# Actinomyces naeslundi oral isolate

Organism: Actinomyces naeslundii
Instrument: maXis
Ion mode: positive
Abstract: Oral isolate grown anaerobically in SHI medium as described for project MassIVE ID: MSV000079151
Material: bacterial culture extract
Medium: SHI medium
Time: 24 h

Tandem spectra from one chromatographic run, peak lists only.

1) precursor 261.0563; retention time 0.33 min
261.0579	100
259.1055	20
247.0387	12
242.0653	12
238.9388	14
236.9464	12
229.0293	58
228.8465	12
226.8817	12
221.9090	13
216.1364	16
216.0397	15
203.0501	20
201.0961	12
201.0341	13
198.9541	14
186.0225	11
169.0945	13
168.1074	14
167.0820	13
164.9258	20
163.0563	14
161.0937	14
156.0490	11
152.9838	12
145.0452	14
142.9475	12
141.0178	12
136.9317	22
130.0469	11
127.0419	16
111.0908	12
109.0259	12
105.1092	13
98.9813	70
97.0255	12

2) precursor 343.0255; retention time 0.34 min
343.0244	58
341.0378	15
324.1034	12
306.1204	12
300.0456	12
299.0375	36
275.9901	12
253.0319	39
247.0434	25
241.0320	22
237.0352	12
222.0396	20
222.0060	32
219.0160	12
206.0540	12
180.0303	34
178.0148	100
175.9998	16
172.0655	13
163.0766	29
162.0260	19
160.9219	12
155.0759	18
153.9956	18
146.9978	18
136.9281	23
134.0290	17
133.9684	14
132.0122	14
131.9943	19
128.9857	12
122.0267	12
120.9964	17
120.0109	28
119.0869	13
118.0859	12

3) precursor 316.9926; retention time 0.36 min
315.0762	9
315.0385	9
273.0225	11
272.1878	7
271.0169	8
262.9803	12
246.9949	8
245.9794	15
244.9706	43
237.1210	8
226.9614	46
223.0459	7
216.9767	12
214.9639	11
213.9357	9
207.0207	8
205.1380	7
204.1045	7
203.0539	7
194.0331	8
190.9735	7
187.0717	7
176.1279	8
175.0203	7
172.9497	10
168.0274	8
159.0767	7
154.9406	30
145.0043	8
142.9466	11
140.0364	7
136.9307	100
123.0511	8
120.9518	7
116.9601	10
114.0639	8

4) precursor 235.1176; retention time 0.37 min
235.1180	100
227.1486	2
220.1308	2
219.0102	3
217.1099	6
209.1452	2
209.0330	2
207.1223	4
201.0087	2
197.0052	2
193.0017	2
191.0237	2
190.1219	3
190.0945	3
184.0247	3
173.0538	3
173.0125	3
166.0606	2
163.0218	3
162.9684	3
162.1024	4
157.0949	3
137.0473	2
135.0880	2
134.9700	2
133.9670	5
131.0315	2
130.0492	3
124.0976	2
121.0744	2
115.9571	2
113.9577	2
113.0206	3
111.0736	3
110.0704	17
93.0436	2

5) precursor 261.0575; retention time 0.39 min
261.0563	100
259.0369	6
255.1432	4
246.0762	4
244.9754	5
243.0468	9
242.9592	8
230.1368	4
229.0305	24
197.0079	4
195.1133	4
188.9219	6
180.1120	4
174.9913	8
171.0143	6
169.0117	4
167.0408	4
165.0558	4
163.9072	4
163.0573	6
156.9787	6
155.0065	4
153.0109	5
150.1106	4
142.9432	7
142.0182	9
141.0145	25
139.0366	7
139.0161	4
135.0211	4
133.1065	4
132.1002	21
130.0472	10
122.0553	4
101.0699	4
98.9826	4

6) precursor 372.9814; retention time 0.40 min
353.1583	8
295.9755	8
293.0211	14
290.9771	12
279.0968	9
277.0425	16
275.0064	28
273.9678	22
272.9652	100
263.0815	8
259.0267	8
256.8851	8
254.9560	41
236.9465	8
231.9549	9
224.9821	8
223.9802	8
208.1074	8
193.0003	11
181.0071	12
174.9916	32
173.0852	9
167.0549	10
166.0571	8
165.0532	10
158.9168	12
156.9800	66
154.9398	17
138.9680	18
138.1024	9
136.9313	50
136.0722	8
135.0533	8
133.1059	8
132.1006	30
110.0757	11

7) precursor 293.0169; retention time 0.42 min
293.0185	4
291.1112	3
277.1464	18
276.1434	100
276.1061	6
275.0057	12
259.1336	4
258.1331	18
248.1447	15
244.9785	4
231.1368	7
230.9861	3
230.1376	25
212.1249	11
210.1113	8
194.1186	4
186.1067	3
184.0157	4
174.9894	11
167.0305	3
163.0220	3
161.0679	11
156.9801	4
144.1022	7
143.0549	4
138.9645	4
138.1516	4
138.0573	6
132.1016	9
128.1081	5
127.0145	4
116.1056	5
116.0107	4
112.0420	5
110.9755	6
98.9806	6

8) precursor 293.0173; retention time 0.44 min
277.1479	20
276.1427	100
275.0082	18
259.1327	4
258.1331	29
248.1481	14
240.1402	3
235.0235	3
230.1381	28
228.9790	3
213.1360	4
212.1307	3
192.9976	6
190.9639	3
184.1273	7
176.9745	3
174.9887	16
172.9518	6
169.0998	3
169.0727	6
168.1023	4
158.1268	3
156.9801	6
156.0565	3
143.0542	3
139.0866	4
138.9755	3
138.0527	5
132.1010	11
130.0719	3
129.1124	4
122.0927	3
116.0386	3
112.0357	6
98.0958	3
96.0790	3

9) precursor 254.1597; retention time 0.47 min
254.1599	100
239.0527	7
237.1379	11
221.1004	6
220.1013	6
214.9879	6
203.0532	11
202.9604	6
195.1112	35
194.9324	6
194.1280	16
182.0161	6
174.9921	6
173.0931	6
168.1307	6
167.9991	7
167.1169	24
167.0074	8
164.9613	6
157.0452	7
156.9787	18
156.0142	7
155.0806	22
147.0088	7
139.0607	6
138.0082	10
130.0447	6
125.0714	7
113.9651	10
110.9797	6
109.1028	7
106.0314	8
100.9539	8
99.0652	6
98.9735	5
98.0614	6

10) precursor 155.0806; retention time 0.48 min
155.0789	100
153.0627	9
144.9205	5
139.0068	5
138.0721	6
138.0534	6
138.0066	5
137.0730	5
136.9270	10
134.0053	6
133.0349	6
127.0843	10
118.9240	10
113.0672	5
110.0701	12
109.0031	6
107.0668	5
99.0929	7

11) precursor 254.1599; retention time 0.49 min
254.1600	100
252.0122	4
237.2192	4
237.1305	4
233.9933	4
231.9823	4
209.1338	4
202.0400	4
196.1171	6
195.1108	63
194.1355	7
190.9593	4
178.1065	3
172.9527	4
168.1204	4
167.1153	21
164.9690	4
161.0432	4
161.0054	4
156.9826	4
155.0829	7
154.9365	4
154.0757	4
144.9636	3
141.0675	4
138.9676	7
133.9754	4
132.0427	5
129.0028	5
125.0699	10
125.0150	4
122.9850	5
122.0927	4
115.9636	5
99.0655	3
93.9953	4

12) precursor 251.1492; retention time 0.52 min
251.1494	88
237.1260	15
231.0284	11
224.0726	12
223.1580	11
221.1095	14
220.1078	12
218.0658	16
215.0258	9
214.9762	9
213.9561	10
209.9779	9
209.9577	18
204.1160	9
203.1419	12
196.9270	11
196.8962	9
195.1124	100
190.9433	9
188.0203	9
179.0506	12
167.1186	32
166.0623	9
163.0726	12
162.0652	9
154.9372	9
151.9051	9
149.1119	14
130.0356	12
128.9463	9
125.0707	19
123.1130	8
118.9248	9
110.0677	25
98.0752	12
98.0585	11
